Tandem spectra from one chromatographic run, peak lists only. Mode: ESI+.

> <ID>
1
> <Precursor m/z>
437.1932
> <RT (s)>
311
#Product m/z	RelativeIntensity
434.474	588
431.140	470
430.806	627
420.205	549
408.826	764
391.172	627
388.461	979
345.108	509
334.956	646
332.857	490
309.101	588
305.177	744
304.211	450
303.123	999
289.883	921
284.883	803
277.852	646
261.134	725
253.167	764
229.155	666
223.907	549
223.133	803
197.786	842
171.112	470
165.120	588
158.923	823
157.047	744
152.037	568

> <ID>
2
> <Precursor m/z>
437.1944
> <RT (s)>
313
#Product m/z	RelativeIntensity
435.171	821
434.304	839
408.171	767
406.243	696
396.779	803
380.795	732
341.031	767
339.232	714
316.034	750
308.874	696
304.124	696
303.116	928
292.928	678
242.856	714
241.904	821
238.898	928
232.036	660
229.092	874
229.071	785
223.092	750
194.905	803
184.057	767
181.045	750
157.075	767
146.985	732
122.977	750
110.973	714
101.949	999

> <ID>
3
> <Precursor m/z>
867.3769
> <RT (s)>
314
#Product m/z	RelativeIntensity
736.892	26
666.053	24
502.757	27
499.002	23
456.384	25
456.171	25
455.163	154
454.170	327
453.168	999
452.955	27
443.922	28
442.284	30
438.187	24
437.190	62
427.817	31
426.266	39
419.912	25
418.730	27
368.815	26
346.174	26
310.230	25
285.048	32
283.856	28
277.219	39
231.809	32
206.251	24
119.084	25
59.040	37

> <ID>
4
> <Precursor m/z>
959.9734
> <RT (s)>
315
#Product m/z	RelativeIntensity
940.781	259
851.643	296
843.311	342
713.799	287
703.087	351
672.118	370
620.961	287
605.152	379
597.932	259
591.152	333
559.968	416
545.235	389
499.166	314
498.171	416
484.980	259
455.194	324
449.091	379
445.866	231
441.034	333
440.194	333
439.985	416
438.195	583
437.188	999
400.822	351
395.108	287
337.054	370
295.978	287
238.173	314

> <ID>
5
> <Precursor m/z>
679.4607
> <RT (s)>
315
#Product m/z	RelativeIntensity
679.457	477
677.434	604
542.009	204
453.048	168
446.779	250
443.017	191
439.191	200
438.183	277
437.271	209
437.193	999
400.017	245
386.115	177
369.844	200
369.159	173
367.967	227
326.969	182
318.392	159
282.289	177
279.138	164
273.823	277
266.927	154
262.004	227
243.107	195
212.898	232
205.063	145
201.109	191
201.044	191
154.002	150

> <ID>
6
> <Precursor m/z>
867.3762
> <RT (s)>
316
#Product m/z	RelativeIntensity
821.375	49
753.714	41
670.483	50
656.695	39
604.794	38
602.818	37
538.036	45
536.809	37
457.171	39
456.164	39
455.164	150
454.166	411
453.166	999
439.809	36
437.196	83
424.156	39
412.946	49
379.095	50
367.753	38
358.220	39
356.895	49
341.049	58
330.773	50
312.847	57
284.883	48
267.997	44
256.874	37
252.778	38

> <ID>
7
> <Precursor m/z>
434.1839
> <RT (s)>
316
#Product m/z	RelativeIntensity
430.211	427
411.031	382
373.216	427
340.884	427
328.882	415
315.199	539
308.248	348
303.113	730
273.022	528
269.894	517
269.018	629
261.327	528
259.060	382
245.025	337
234.129	662
233.046	370
220.924	505
187.017	438
178.058	696
149.135	427
144.024	573
142.160	584
138.039	606
133.062	449
119.085	999
110.006	707
107.089	483
92.987	382

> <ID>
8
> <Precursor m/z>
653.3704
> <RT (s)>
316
#Product m/z	RelativeIntensity
600.362	154
463.962	108
454.748	140
440.197	129
439.517	98
439.208	84
439.179	94
438.196	594
437.187	999
436.301	189
419.834	133
406.949	108
386.150	77
354.972	150
354.290	157
348.845	101
345.163	150
335.000	119
313.936	91
305.911	136
303.119	133
285.142	140
267.955	175
249.907	77
233.931	136
213.081	143
190.051	136
123.109	161

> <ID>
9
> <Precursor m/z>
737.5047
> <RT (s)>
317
#Product m/z	RelativeIntensity
737.499	999
663.302	81
657.440	87
624.094	77
594.107	96
564.830	74
563.955	81
559.841	72
555.497	81
553.253	68
546.736	68
532.840	81
532.289	106
498.810	74
498.757	68
497.300	100
438.199	81
437.212	66
437.183	66
421.806	77
394.340	66
390.893	94
367.017	85
359.245	70
319.223	96
286.976	72
278.207	85
123.116	81

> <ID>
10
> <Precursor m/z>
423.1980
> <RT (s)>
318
#Product m/z	RelativeIntensity
423.197	999
418.355	40
414.192	44
396.315	113
382.101	102
337.101	106
330.820	142
314.207	84
298.129	131
290.188	150
273.170	168
263.122	146
255.103	171
230.933	146
225.144	150
225.115	124
143.998	171
140.968	171

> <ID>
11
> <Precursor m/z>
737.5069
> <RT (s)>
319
#Product m/z	RelativeIntensity
737.500	999
734.981	83
710.802	71
641.704	49
634.825	66
630.110	58
590.285	51
579.306	70
567.173	49
557.469	58
548.832	55
541.768	70
503.345	98
453.162	87
452.781	83
438.824	47
438.212	64
437.196	130
430.975	92
410.837	60
391.740	66
384.833	60
356.053	66
325.225	119
315.054	71
289.037	79
155.073	105
146.984	77

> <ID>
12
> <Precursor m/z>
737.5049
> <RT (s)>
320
#Product m/z	RelativeIntensity
737.500	999
687.075	85
657.996	73
638.214	69
613.946	73
600.898	80
581.065	66
574.835	73
566.950	96
560.250	68
551.848	66
524.652	73
509.396	78
504.766	78
490.791	75
489.487	87
440.393	73
437.196	84
403.859	73
389.249	64
349.198	66
343.099	69
337.690	89
253.982	126
246.964	68
177.089	91
129.065	80
84.960	85

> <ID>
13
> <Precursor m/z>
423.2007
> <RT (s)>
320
#Product m/z	RelativeIntensity
423.195	999
366.837	141
344.147	212
341.916	250
340.791	165
339.268	217
339.011	189
332.893	118
331.225	198
318.998	160
305.090	155
289.118	174
263.087	212
259.987	240
255.160	155
251.037	240
250.136	151
245.081	174
229.114	349
220.930	189
217.056	189
216.880	226
216.113	146
203.104	221
189.012	160
161.129	363
140.909	189
105.088	151

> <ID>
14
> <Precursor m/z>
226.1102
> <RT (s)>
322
#Product m/z	RelativeIntensity
223.017	274
221.092	285
218.019	450
216.040	538
215.064	252
208.035	373
205.011	626
198.114	362
197.090	483
189.009	406
184.960	373
184.108	373
183.094	395
182.083	999
170.101	472
166.004	395
165.069	505
159.014	362
147.978	483
144.057	373
143.979	329
126.082	439
111.120	637
105.037	659
104.961	527
104.064	373
55.041	417
53.952	384

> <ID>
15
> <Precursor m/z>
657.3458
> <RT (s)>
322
#Product m/z	RelativeIntensity
470.219	520
470.178	250
469.226	999
455.406	219
451.214	359
433.259	260
427.001	239
384.068	276
382.038	239
378.169	260
374.929	239
337.116	265
331.323	260
319.112	281
286.013	213
281.102	448
280.992	255
265.077	255
263.102	432
251.098	432
245.088	666
234.922	297
199.065	250
178.034	234
177.988	245
141.835	245
123.111	213
110.973	219

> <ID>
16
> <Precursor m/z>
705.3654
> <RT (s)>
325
#Product m/z	RelativeIntensity
615.754	134
551.148	128
535.003	118
534.436	152
531.711	128
486.942	152
486.020	146
477.792	165
449.036	143
448.741	128
439.211	252
438.196	202
437.191	999
431.166	125
426.771	199
386.870	115
347.204	125
320.106	128
303.128	118
291.170	115
291.141	156
279.184	174
269.832	134
255.065	121
214.988	156
121.086	131
107.962	128
64.976	146

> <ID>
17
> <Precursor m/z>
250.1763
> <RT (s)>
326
#Product m/z	RelativeIntensity
248.236	285
234.050	40
230.934	349
225.004	309
173.128	404
164.916	333
162.936	365
160.925	293
154.989	246
143.993	79
133.062	999
124.056	301
110.973	349
108.084	278
107.080	166
106.068	444
76.994	87

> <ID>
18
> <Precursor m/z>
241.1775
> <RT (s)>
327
#Product m/z	RelativeIntensity
239.154	943
232.169	740
226.078	444
209.105	999
197.104	740
188.061	92
185.103	518
180.053	721
176.931	259
171.100	666
168.077	851
157.105	962
153.062	684
137.970	870
116.064	647
93.987	796
81.003	481

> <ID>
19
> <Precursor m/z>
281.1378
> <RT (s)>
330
#Product m/z	RelativeIntensity
279.138	451
265.894	451
231.869	548
224.145	344
223.763	54
210.884	269
198.041	365
194.914	247
170.091	193
158.919	333
156.031	150
151.069	419
149.024	376
133.063	999
108.038	150
105.071	376
103.051	494

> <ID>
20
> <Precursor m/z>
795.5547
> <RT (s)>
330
#Product m/z	RelativeIntensity
795.548	999
757.808	241
733.282	208
711.520	201
689.882	215
654.215	201
624.980	349
612.859	201
608.928	235
608.859	221
582.127	221
555.109	221
527.132	201
524.416	268
523.806	315
516.162	201
513.805	255
484.941	342
482.809	355
451.939	221
437.186	543
434.006	221
430.976	201
416.993	228
409.044	241
322.661	268
221.975	255
180.962	322

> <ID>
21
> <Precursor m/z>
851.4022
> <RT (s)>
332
#Product m/z	RelativeIntensity
808.994	185
808.415	185
808.003	402
778.832	174
764.622	185
675.967	169
655.956	169
538.844	217
504.959	196
488.999	280
466.822	196
437.193	999
428.751	238
424.086	206
419.170	174
415.291	254
404.820	211
359.008	185
355.100	222
321.139	217
306.884	196
301.164	169
297.081	201
257.950	227
177.037	275
158.951	206
135.076	238
134.072	259

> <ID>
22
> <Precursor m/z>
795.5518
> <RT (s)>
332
#Product m/z	RelativeIntensity
790.670	897
741.448	754
733.087	612
731.794	612
726.237	734
674.214	714
657.716	652
657.313	774
557.846	632
557.037	795
543.196	897
521.103	693
498.281	836
493.538	856
488.101	693
470.368	958
469.415	612
437.225	836
437.196	673
428.191	876
426.315	652
425.879	774
407.190	652
382.206	979
358.860	856
323.147	815
107.080	999
67.935	774

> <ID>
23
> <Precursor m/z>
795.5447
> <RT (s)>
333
#Product m/z	RelativeIntensity
795.543	999
758.042	145
739.292	165
738.264	225
733.257	215
727.331	155
699.039	180
615.057	155
598.101	210
579.823	195
558.598	195
543.228	165
532.955	180
531.082	150
516.844	130
499.085	170
437.195	155
406.957	185
385.290	160
379.126	240
372.178	225
324.171	175
323.164	230
318.050	170
317.142	230
277.192	130
273.114	215
270.077	180

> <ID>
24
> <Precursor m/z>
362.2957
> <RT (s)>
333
#Product m/z	RelativeIntensity
345.923	551
340.317	309
336.155	309
335.156	999
323.082	397
317.139	764
307.951	309
306.103	367
304.291	301
283.266	551
281.062	360
276.996	323
276.005	360
273.996	345
273.154	661
271.102	360
262.003	375
252.990	309
249.070	316
220.988	294
211.106	404
200.964	309
198.044	301
180.007	309
166.093	323
123.115	757
84.018	382
70.964	382

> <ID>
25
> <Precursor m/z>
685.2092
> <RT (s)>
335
#Product m/z	RelativeIntensity
606.901	98
591.050	103
544.078	101
508.889	128
469.182	96
467.795	101
464.752	106
417.431	133
360.019	133
356.162	138
356.097	330
355.096	496
354.094	999
350.804	121
315.984	116
298.034	209
297.013	93
293.340	96
287.064	91
273.279	103
267.096	133
244.120	116
232.045	113
224.864	121
222.135	93
201.081	101
163.910	96
80.045	181

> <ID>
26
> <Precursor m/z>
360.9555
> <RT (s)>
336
#Product m/z	RelativeIntensity
358.949	206
347.920	240
345.928	933
344.936	180
343.936	541
310.960	189
307.952	146
276.995	143
275.988	306
274.998	355
273.996	999
271.925	143
254.986	180
252.986	149
243.157	152
242.018	155
239.040	146
229.989	169
200.969	212
170.971	258
165.026	218
154.014	140
134.903	137
128.106	260
127.009	140
109.067	172
102.088	424
97.087	140

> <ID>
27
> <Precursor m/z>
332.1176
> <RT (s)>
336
#Product m/z	RelativeIntensity
314.239	174
276.047	442
260.007	174
252.136	183
247.036	179
238.087	162
234.849	170
231.048	213
219.043	217
218.037	166
214.076	191
213.098	187
213.073	293
212.065	204
192.849	204
187.988	191
184.075	391
165.015	162
160.993	174
156.011	196
155.018	183
154.016	999
142.958	234
141.023	183
136.089	183
128.018	217
123.042	544
98.996	162

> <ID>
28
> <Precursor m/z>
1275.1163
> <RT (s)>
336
#Product m/z	RelativeIntensity
1084.729	305
1008.799	264
1001.686	319
997.206	215
946.019	236
945.005	257
943.988	999
887.568	270
779.160	229
749.627	243
695.413	284
686.790	229
661.131	250
555.174	264
508.728	284
438.187	312
420.193	222
419.316	312
372.098	236
357.094	215
356.096	569
355.113	333
354.095	652
339.005	250
330.697	264
299.040	264
283.115	250
158.966	319

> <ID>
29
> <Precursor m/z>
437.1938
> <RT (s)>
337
#Product m/z	RelativeIntensity
437.188	999
433.442	408
405.161	473
392.229	376
360.873	537
358.925	462
353.407	537
346.822	344
345.012	440
334.065	473
324.239	569
320.872	473
317.756	398
313.111	408
303.119	559
285.118	365
283.256	365
281.854	408
241.165	354
218.931	344
205.094	634
201.166	365
199.104	419
163.964	398
158.931	344
120.081	719
107.968	408
80.888	505

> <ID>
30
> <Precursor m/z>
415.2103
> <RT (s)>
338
#Product m/z	RelativeIntensity
391.142	83
355.134	105
351.072	107
340.320	110
325.247	88
292.956	81
283.950	101
276.917	92
259.166	92
256.925	90
228.117	90
226.122	88
220.066	92
215.052	85
202.102	112
184.111	120
182.099	107
151.074	88
149.875	85
149.120	94
143.092	94
134.066	92
133.064	999
120.083	101
119.084	202
105.073	149
102.086	96
79.912	81

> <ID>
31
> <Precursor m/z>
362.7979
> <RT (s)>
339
#Product m/z	RelativeIntensity
343.147	280
340.318	637
339.206	349
338.891	383
335.955	274
335.201	246
302.201	280
301.226	205
287.854	280
284.265	198
283.270	287
283.239	294
283.212	253
273.990	267
267.210	233
265.125	274
234.093	226
231.833	253
203.107	198
197.132	322
194.042	233
190.029	417
151.074	335
123.115	581
121.099	294
119.079	253
102.089	999
69.893	274

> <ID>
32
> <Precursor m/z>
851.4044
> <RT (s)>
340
#Product m/z	RelativeIntensity
808.017	241
778.632	159
759.331	236
751.023	150
714.852	254
698.708	177
698.334	195
687.635	150
654.046	168
643.824	182
620.767	164
606.753	136
553.103	150
500.225	168
442.275	164
441.756	164
440.962	164
438.262	173
438.194	204
437.190	999
433.902	177
375.249	164
353.133	141
341.815	168
287.115	218
278.087	136
236.159	141
119.088	232

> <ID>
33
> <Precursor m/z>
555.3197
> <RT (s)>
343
#Product m/z	RelativeIntensity
509.096	221
446.484	210
382.109	199
374.016	216
373.820	210
371.891	204
362.887	216
359.094	261
354.035	238
318.846	193
307.157	272
292.223	261
290.169	335
289.186	244
289.153	999
282.014	227
276.864	216
234.087	227
233.089	619
202.107	199
199.096	261
192.924	193
191.131	199
177.027	250
167.147	233
165.059	187
129.989	227
98.028	199

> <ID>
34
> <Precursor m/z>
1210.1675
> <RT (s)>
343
#Product m/z	RelativeIntensity
990.911	99
961.583	83
945.988	91
943.971	136
907.927	112
897.456	96
888.908	85
809.303	123
803.109	93
738.167	80
689.316	112
678.987	77
609.330	115
574.888	101
514.960	83
339.155	99
308.164	96
293.204	109
291.153	99
290.150	168
289.151	999
287.192	83
268.849	104
258.894	115
243.939	120
233.092	133
112.900	141
99.060	107

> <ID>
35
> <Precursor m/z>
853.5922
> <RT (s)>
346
#Product m/z	RelativeIntensity
853.586	999
807.999	400
805.582	212
783.372	188
736.011	206
680.628	182
675.729	182
671.746	206
656.731	224
654.642	194
639.911	200
596.025	188
575.939	176
544.942	200
537.390	200
518.924	279
492.160	236
489.827	176
488.995	200
450.260	315
397.013	218
368.903	200
362.934	194
341.317	291
331.208	206
292.959	212
287.189	212
265.955	200

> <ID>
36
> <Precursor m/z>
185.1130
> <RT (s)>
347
#Product m/z	RelativeIntensity
174.974	247
172.090	148
155.055	999
145.003	396
144.079	228
144.014	465
143.061	336
135.048	376
131.063	267
126.966	346
120.955	307
98.959	376
91.058	465
80.983	336

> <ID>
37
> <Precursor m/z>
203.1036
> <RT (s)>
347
#Product m/z	RelativeIntensity
197.991	327
189.116	999
188.104	534
174.095	456
167.915	293
145.063	353
142.920	103
130.067	284
128.065	388
120.083	422
118.966	284
53.925	43

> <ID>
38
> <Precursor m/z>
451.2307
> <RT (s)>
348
#Product m/z	RelativeIntensity
451.227	999
366.109	184
357.862	238
351.087	146
348.826	194
342.237	259
327.217	189
326.896	216
322.907	227
319.219	135
317.883	216
279.886	221
269.201	302
251.151	178
245.053	211
241.994	184
239.249	243
232.017	232
209.150	157
202.914	189
182.992	313
176.949	173
164.972	167
160.919	243
158.948	173
132.903	286
118.916	216
90.033	194

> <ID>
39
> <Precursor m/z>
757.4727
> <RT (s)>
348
#Product m/z	RelativeIntensity
757.465	999
755.469	167
649.690	153
633.472	214
631.745	177
605.053	195
604.632	163
594.936	228
584.708	144
576.774	149
537.209	181
524.288	181
486.752	177
463.778	158
461.162	195
434.773	265
423.865	186
420.752	139
374.147	158
371.039	167
342.830	246
271.148	205
229.116	177
228.833	232
186.079	149
171.058	186
122.968	139
111.040	186

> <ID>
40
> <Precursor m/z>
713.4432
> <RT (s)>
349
#Product m/z	RelativeIntensity
709.980	788
701.103	807
561.971	730
560.726	711
559.068	691
542.226	960
497.894	711
490.276	903
435.208	999
425.908	730
420.164	864
417.102	730
393.214	807
371.867	691
360.827	711
348.362	691
331.160	711
330.903	826
314.168	711
303.143	788
290.280	845
269.897	691
268.963	711
239.160	769
233.180	749
233.159	788
199.113	941
133.062	691

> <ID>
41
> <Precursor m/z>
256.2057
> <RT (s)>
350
#Product m/z	RelativeIntensity
240.168	181
226.008	159
203.197	166
198.131	122
197.904	111
197.034	126
196.116	148
185.117	259
184.112	496
173.114	178
172.106	637
171.100	999
170.093	170
167.085	178
165.184	196
165.074	115
159.099	174
157.082	148
156.076	218
156.014	174
154.063	126
147.917	166
143.859	148
141.051	196
133.067	130
128.059	118
112.921	130
92.052	118

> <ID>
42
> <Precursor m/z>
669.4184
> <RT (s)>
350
#Product m/z	RelativeIntensity
669.417	999
655.701	64
650.406	67
587.112	85
564.390	73
560.971	74
537.371	67
507.243	69
498.472	66
497.233	78
477.313	69
431.273	88
407.177	111
371.242	81
359.966	67
347.161	76
336.981	92
314.112	71
293.122	71
271.158	76
262.123	87
243.119	87
207.040	109
200.111	87
199.096	67
142.062	90
129.994	73
111.034	66

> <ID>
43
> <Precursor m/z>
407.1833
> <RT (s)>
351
#Product m/z	RelativeIntensity
407.185	999
364.189	148
360.132	148
343.852	141
323.233	210
309.126	145
308.182	181
307.027	141
264.128	138
253.038	148
251.057	145
249.033	148
229.921	159
228.066	145
226.083	148
202.101	159
193.020	156
190.114	138
175.942	138
173.121	148
156.897	145
145.019	138
144.031	185
133.064	246
131.086	329
126.024	170
113.994	188
105.069	141

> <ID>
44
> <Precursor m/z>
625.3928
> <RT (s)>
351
#Product m/z	RelativeIntensity
625.391	999
622.422	99
621.427	68
616.317	64
562.854	81
541.527	64
524.739	72
428.834	62
425.144	62
423.857	70
419.210	81
415.920	90
408.173	88
407.179	246
404.840	73
385.896	88
380.216	84
360.223	62
351.333	73
331.175	64
288.919	68
243.930	95
243.116	112
236.162	97
215.087	72
199.086	101
187.058	77
156.081	75

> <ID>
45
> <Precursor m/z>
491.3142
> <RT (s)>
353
#Product m/z	RelativeIntensity
489.307	152
446.072	142
445.269	136
430.856	146
380.722	142
380.716	129
380.222	275
371.729	129
367.184	165
357.000	195
340.145	199
338.990	136
280.146	146
276.166	146
275.160	235
269.989	192
259.051	136
258.180	136
258.149	605
257.150	999
240.226	152
235.169	165
207.186	179
197.977	165
187.123	152
176.994	139
172.153	172
94.022	132

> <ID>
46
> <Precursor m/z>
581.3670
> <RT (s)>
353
#Product m/z	RelativeIntensity
581.365	999
579.139	81
571.386	74
568.544	89
497.411	98
457.715	69
446.450	87
406.203	99
386.080	92
377.176	117
372.117	101
355.659	80
347.163	85
344.029	96
337.124	76
322.843	69
307.137	119
299.202	67
257.145	67
241.078	101
236.171	85
219.969	78
201.999	108
186.077	89
170.101	83
155.064	107
135.922	69
123.123	101

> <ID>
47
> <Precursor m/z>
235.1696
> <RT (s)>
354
#Product m/z	RelativeIntensity
230.940	167
220.144	171
219.139	175
214.067	179
191.150	179
186.110	184
181.109	163
180.118	285
179.106	999
163.083	155
149.067	179
143.104	155
136.082	179
135.074	310
134.104	159
131.047	212
124.045	171
123.037	175
121.065	314
120.092	184
120.074	159
119.085	298
115.051	208
107.047	241
101.955	163
95.040	216
91.053	245
90.927	224

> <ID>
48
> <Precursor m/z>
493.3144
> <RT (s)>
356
#Product m/z	RelativeIntensity
493.309	999
491.225	130
456.151	130
448.333	120
435.226	113
407.083	141
399.890	158
381.196	151
380.955	151
369.255	134
353.149	141
350.182	109
301.168	148
273.030	148
243.117	127
232.082	120
229.919	134
213.162	130
211.150	162
207.164	151
200.097	148
171.069	278
159.117	134
156.056	148
155.066	179
142.063	123
138.047	106
74.028	109

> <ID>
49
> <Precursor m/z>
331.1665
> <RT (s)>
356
#Product m/z	RelativeIntensity
329.220	131
315.228	150
242.903	131
227.066	124
221.078	124
220.047	175
219.919	134
219.038	999
187.018	169
171.997	179
164.104	121
155.061	128
149.095	156
147.047	134
135.116	156
131.070	128
127.011	182
125.103	124
121.064	246
119.086	134
109.065	137
106.074	124
105.065	150
100.051	166
92.056	144
91.068	144
91.053	128
71.098	134

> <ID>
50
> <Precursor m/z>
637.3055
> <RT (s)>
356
#Product m/z	RelativeIntensity
635.439	254
608.379	225
436.843	214
428.983	196
427.352	243
392.115	208
369.091	231
354.140	196
353.143	999
352.138	329
351.916	237
337.285	219
329.923	208
308.151	347
307.141	277
305.164	283
303.147	191
301.137	179
298.109	202
295.058	185
275.208	318
265.005	329
262.768	294
255.056	231
253.004	289
241.119	266
234.115	260
109.127	248

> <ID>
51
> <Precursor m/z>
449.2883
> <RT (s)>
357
#Product m/z	RelativeIntensity
449.289	999
447.284	303
434.329	89
405.273	72
405.141	152
401.156	118
397.831	114
388.995	126
387.215	160
373.047	42
353.875	46
348.779	76
338.858	67
337.142	110
336.799	105
275.224	42
268.901	131
262.310	46
258.171	185
250.077	135
248.929	114
204.030	139
197.015	177
165.131	181
164.957	177
132.170	169

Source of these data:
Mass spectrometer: maXis
Preparation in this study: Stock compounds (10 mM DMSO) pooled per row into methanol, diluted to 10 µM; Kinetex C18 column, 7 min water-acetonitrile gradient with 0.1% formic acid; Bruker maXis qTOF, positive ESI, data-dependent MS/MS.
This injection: extract: methanol; dose: 10 µM; run type: standard
Study: NIH Pharmacologically Active Library
